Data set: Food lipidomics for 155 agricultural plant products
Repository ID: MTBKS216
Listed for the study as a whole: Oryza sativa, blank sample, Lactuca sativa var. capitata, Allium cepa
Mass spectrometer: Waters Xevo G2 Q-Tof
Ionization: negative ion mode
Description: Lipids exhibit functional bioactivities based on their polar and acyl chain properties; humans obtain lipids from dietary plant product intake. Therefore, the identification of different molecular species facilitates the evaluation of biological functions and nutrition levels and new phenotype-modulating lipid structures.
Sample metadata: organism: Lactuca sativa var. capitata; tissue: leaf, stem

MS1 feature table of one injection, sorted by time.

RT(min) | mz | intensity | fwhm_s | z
5.85 | 873.608 | 5.3e2 | 3 | -
5.85 | 911.655 | 2.1e2 | 1 | -
5.85 | 221.845 | 2.0e2 | 2 | -
5.85 | 559.469 | 1.6e2 | 3 | -
5.86 | 937.537 | 5.2e2 | 10 | -
5.86 | 896.657 | 4.3e2 | 1 | -
5.86 | 144.881 | 1.5e2 | 2 | -
5.86 | 669.457 | 4.9e2 | 2 | -
5.86 | 1069.705 | 1.6e2 | 1 | -
5.87 | 197.809 | 5.2e2 | 4 | -
5.87 | 683.626 | 3.2e2 | 2 | -
5.87 | 134.035 | 2.2e2 | 2 | -
5.87 | 715.619 | 1.4e2 | 2 | -
5.87 | 799.625 | 2.4e2 | 2 | -
5.87 | 697.488 | 2.4e2 | 1 | -
5.87 | 219.851 | 1.5e2 | 3 | -
5.87 | 927.688 | 1.5e2 | 1 | -
5.88 | 547.476 | 3.1e2 | 3 | -
5.88 | 856.609 | 2.3e2 | 2 | -
5.88 | 903.642 | 1.8e2 | 6 | -
5.88 | 162.840 | 1.7e2 | 2 | -
5.88 | 320.718 | 4.0e2 | 2 | -
5.88 | 195.812 | 3.6e2 | 2 | -
5.88 | 683.642 | 2.4e2 | 3 | -
5.88 | 1079.752 | 2.3e2 | 1 | -
5.88 | 137.025 | 1.8e2 | 3 | -
5.88 | 954.539 | 1.4e2 | 2 | -
5.89 | 939.545 | 3.9e2 | 2 | -
5.89 | 682.625 | 3.0e2 | 1 | -
5.89 | 322.721 | 3.7e2 | 3 | -
5.89 | 902.641 | 2.3e2 | 3 | -
5.89 | 726.612 | 2.3e2 | 6 | -
5.89 | 1063.717 | 1.4e2 | 2 | -
5.90 | 753.628 | 5.4e2 | 2 | -
5.90 | 762.595 | 4.5e2 | 5 | -
5.90 | 695.464 | 3.8e2 | 2 | -
5.90 | 749.650 | 3.8e2 | 3 | -
5.90 | 750.632 | 3.3e2 | 4 | -
5.90 | 868.609 | 3.0e2 | 7 | -
5.90 | 665.633 | 2.0e2 | 2 | -
5.90 | 1125.706 | 1.8e2 | 5 | -
5.90 | 784.637 | 1.5e2 | 5 | -
5.90 | 842.578 | 4.9e2 | 4 | -
5.90 | 748.658 | 4.8e2 | 3 | -
5.90 | 782.633 | 3.3e2 | 2 | -
5.90 | 766.662 | 2.5e2 | 5 | -
5.90 | 952.734 | 2.4e2 | 2 | -
5.91 | 813.621 | 2.5e2 | 5 | -
5.91 | 798.604 | 2.4e2 | 2 | -
5.91 | 756.651 | 2.1e2 | 2 | -
5.92 | 779.652 | 4.6e2 | 2 | -
5.92 | 754.634 | 2.7e2 | 2 | -
5.92 | 182.840 | 1.6e2 | 10 | -
5.92 | 750.665 | 1.4e2 | 4 | -
5.92 | 739.628 | 1.4e2 | 3 | -
5.93 | 925.683 | 2.2e2 | 5 | -
5.93 | 877.630 | 2.1e2 | 8 | -
5.93 | 106.045 | 2.0e2 | 7 | -
5.93 | 808.625 | 1.5e2 | 5 | -
5.94 | 898.676 | 4.1e2 | 7 | -
5.94 | 913.660 | 3.7e2 | 7 | -
5.94 | 293.181 | 2.3e2 | 4 | -
5.94 | 840.565 | 1.7e2 | 5 | -
5.95 | 883.864 | 3.0e2 | 3 | -
5.95 | 936.623 | 2.1e2 | 5 | -
5.95 | 574.489 | 1.9e2 | 4 | -
5.97 | 142.888 | 2.0e2 | 2 | -
5.97 | 169.881 | 1.3e2 | 4 | -
5.98 | 868.592 | 2.9e2 | 6 | -
5.98 | 1055.760 | 2.1e2 | 7 | -
5.99 | 984.715 | 3.4e2 | 5 | -
5.99 | 685.459 | 2.6e2 | 7 | -
5.99 | 983.713 | 1.9e2 | 3 | -
5.99 | 691.446 | 1.7e2 | 5 | -
5.99 | 485.270 | 1.6e2 | 4 | -
6.02 | 1053.769 | 5.2e2 | 5 | -
6.02 | 514.502 | 4.1e2 | 5 | -
6.02 | 845.648 | 3.9e2 | 7 | -
6.03 | 895.650 | 3.5e2 | 7 | -
6.03 | 696.468 | 3.0e2 | 5 | 1
6.03 | 869.632 | 2.6e2 | 6 | -
6.05 | 852.652 | 4.6e2 | 6 | -
6.05 | 889.663 | 1.8e2 | 4 | -
6.05 | 947.592 | 1.7e2 | 4 | -
6.05 | 954.703 | 1.3e2 | 5 | -
6.06 | 894.624 | 4.4e2 | 8 | -
6.06 | 812.612 | 2.1e2 | 4 | -
6.07 | 901.660 | 5.3e2 | 3 | 1
6.07 | 911.611 | 2.6e2 | 7 | -
6.07 | 1081.736 | 1.5e2 | 6 | -
6.08 | 886.674 | 5.2e2 | 7 | -
6.09 | 142.883 | 3.0e2 | 2 | -
6.09 | 910.688 | 2.5e2 | 3 | -
6.09 | 853.674 | 1.6e2 | 3 | -
6.10 | 106.041 | 3.4e2 | 3 | -
6.10 | 559.475 | 3.1e2 | 2 | -
6.10 | 672.463 | 2.0e2 | 2 | -
6.10 | 947.592 | 1.7e2 | 4 | -
6.10 | 144.885 | 2.8e2 | 16 | -
6.10 | 673.486 | 1.6e2 | 2 | -
6.10 | 485.289 | 1.4e2 | 4 | -
6.11 | 765.608 | 4.2e2 | 5 | -
6.11 | 671.466 | 5.4e2 | 11 | -
6.11 | 669.447 | 2.6e2 | 5 | -
6.12 | 712.657 | 2.9e2 | 2 | -
6.12 | 940.544 | 1.8e2 | 1 | -
6.12 | 187.940 | 1.3e2 | 4 | -
6.12 | 842.594 | 5.0e2 | 2 | 1
6.12 | 1083.761 | 2.2e2 | 3 | -
6.12 | 870.560 | 5.5e2 | 3 | -
6.12 | 1072.730 | 2.3e2 | 3 | -
6.12 | 883.661 | 2.2e2 | 3 | -
6.12 | 840.577 | 1.4e2 | 2 | -
6.12 | 853.656 | 1.3e2 | 2 | -
6.13 | 924.577 | 3.2e2 | 2 | -
6.13 | 219.847 | 2.8e2 | 5 | -
6.13 | 870.624 | 5.5e2 | 2 | -
6.13 | 1005.740 | 3.7e2 | 5 | -
6.13 | 697.469 | 2.8e2 | 2 | -
6.13 | 742.653 | 2.6e2 | 5 | -
6.13 | 726.642 | 2.5e2 | 1 | -
6.13 | 124.054 | 2.4e2 | 1 | -
6.13 | 160.845 | 1.5e2 | 2 | -
6.14 | 180.841 | 5.3e2 | 4 | -
6.14 | 1101.706 | 1.7e2 | 2 | -
6.14 | 695.459 | 5.4e2 | 1 | -
6.15 | 714.607 | 3.3e2 | 2 | -
6.15 | 485.281 | 3.0e2 | 2 | -
6.15 | 766.610 | 3.0e2 | 1 | -
6.15 | 877.654 | 2.8e2 | 2 | -
6.15 | 712.661 | 1.8e2 | 2 | -
6.15 | 590.519 | 2.9e2 | 3 | -
6.15 | 842.582 | 2.4e2 | 3 | -
6.16 | 792.684 | 5.3e2 | 5 | -
6.16 | 199.805 | 2.6e2 | 2 | -
6.16 | 795.658 | 2.4e2 | 2 | -
6.16 | 134.038 | 2.3e2 | 3 | -
6.16 | 123.058 | 2.2e2 | 2 | -
6.16 | 853.644 | 1.6e2 | 3 | -
6.16 | 876.645 | 5.1e2 | 2 | -
6.16 | 742.643 | 3.2e2 | 3 | -
6.16 | 741.644 | 2.5e2 | 2 | -
6.16 | 898.697 | 2.0e2 | 3 | -
6.16 | 1101.724 | 2.0e2 | 2 | -
6.16 | 766.629 | 1.3e2 | 2 | -
6.17 | 764.612 | 5.4e2 | 4 | -
6.17 | 876.655 | 5.1e2 | 4 | -
6.17 | 851.630 | 4.9e2 | 2 | 1
6.17 | 1127.708 | 4.3e2 | 3 | -
6.17 | 794.657 | 4.1e2 | 2 | -
6.17 | 915.686 | 3.7e2 | 3 | -
6.17 | 926.677 | 2.7e2 | 2 | -
6.17 | 144.885 | 2.5e2 | 3 | -
6.17 | 139.007 | 1.4e2 | 3 | -
6.18 | 714.617 | 4.4e2 | 3 | -
6.18 | 1066.733 | 3.4e2 | 2 | -
6.18 | 1128.731 | 3.2e2 | 3 | -
6.18 | 938.530 | 2.5e2 | 1 | -
6.18 | 137.012 | 2.1e2 | 2 | -
6.18 | 199.800 | 3.6e2 | 2 | -
6.18 | 898.679 | 2.3e2 | 3 | -
6.18 | 888.485 | 2.3e2 | 3 | -
6.18 | 195.814 | 2.1e2 | 2 | -
6.18 | 1098.742 | 1.8e2 | 2 | -
6.18 | 130.046 | 1.8e2 | 2 | -
6.18 | 694.461 | 1.7e2 | 3 | -
6.19 | 774.648 | 2.3e2 | 1 | -
6.19 | 695.482 | 2.1e2 | 2 | -
6.19 | 127.054 | 1.4e2 | 3 | -
6.19 | 793.693 | 3.7e2 | 1 | -
6.19 | 187.944 | 1.5e2 | 3 | -
6.20 | 741.635 | 2.8e2 | 3 | -
6.20 | 794.674 | 2.6e2 | 2 | -
6.20 | 1093.734 | 2.6e2 | 4 | -
6.20 | 136.054 | 2.2e2 | 4 | -
6.20 | 762.591 | 1.5e2 | 2 | -
6.20 | 884.673 | 1.4e2 | 1 | -
6.20 | 1099.755 | 1.3e2 | 3 | -
6.20 | 710.669 | 3.2e2 | 2 | -
6.20 | 992.742 | 3.2e2 | 3 | -
6.20 | 773.659 | 3.2e2 | 1 | -
6.20 | 814.552 | 1.4e2 | 2 | -
6.20 | 144.881 | 4.3e2 | 2 | -
6.20 | 871.647 | 3.9e2 | 2 | -
6.21 | 1129.738 | 2.1e2 | 3 | -
6.21 | 691.428 | 1.2e2 | 2 | -
6.21 | 870.618 | 4.6e2 | 4 | -
6.21 | 197.803 | 4.6e2 | 2 | -
6.21 | 1092.756 | 4.5e2 | 3 | -
6.21 | 822.626 | 2.0e2 | 2 | -
6.21 | 1098.715 | 1.8e2 | 1 | -
6.21 | 768.671 | 1.4e2 | 2 | -
6.22 | 991.741 | 4.8e2 | 3 | -
6.22 | 693.449 | 2.3e2 | 2 | -
6.22 | 124.053 | 2.1e2 | 2 | -
6.23 | 107.028 | 3.8e2 | 1 | -
6.23 | 320.720 | 3.1e2 | 3 | -
6.23 | 1101.741 | 3.0e2 | 2 | -
6.23 | 871.664 | 4.5e2 | 1 | -
6.23 | 144.886 | 3.0e2 | 2 | -
